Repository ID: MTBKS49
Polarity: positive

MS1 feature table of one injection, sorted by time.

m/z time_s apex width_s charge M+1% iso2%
147.994 297 3.7e1 4 - - -
459.986 297 3.5e1 2 - - -
137.990 297 9.5e1 5 - - -
269.927 297 6.7e1 4 - - -
271.926 297 5.0e1 3 - - -
100.958 297 3.8e1 5 - - -
185.979 298 2.6e1 6 - - -
229.137 299 2.7e1 3 - - -
182.960 300 5.8e1 8 - - -
130.968 301 3.6e1 8 - - -
133.975 301 4.5e1 19 - - -
149.022 301 3.6e1 24 - - -
563.067 301 3.0e1 4 - - -
380.837 301 2.8e1 6 - - -
355.112 302 6.8e1 3 - - -
128.951 302 4.6e1 38 - - -
186.954 302 6.6e1 4 - - -
178.989 302 5.0e1 10 - - -
515.060 304 6.6e1 3 - - -
186.980 304 6.0e1 4 - - -
176.108 304 4.4e1 3 - - -
126.966 304 3.2e1 9 - - -
476.027 304 3.3e1 3 - - -
100.957 304 2.9e1 6 - - -
139.987 305 8.0e1 15 - - -
149.932 305 7.5e1 35 - - -
281.047 305 2.8e1 4 - - -
160.040 306 3.5e1 3 - - -
297.081 306 3.3e1 5 - - -
139.984 306 7.2e1 5 - - -
119.959 306 3.4e1 12 - - -
188.971 306 2.5e1 8 - - -
147.935 307 7.6e1 6 - - -
512.156 307 5.4e1 2 - - -
178.986 307 4.8e1 8 - - -
382.836 308 2.7e1 8 - - -
130.966 310 4.7e1 32 - - -
281.047 310 3.0e1 7 - - -
186.951 311 4.9e1 5 - - -
297.074 311 3.2e1 8 - - -
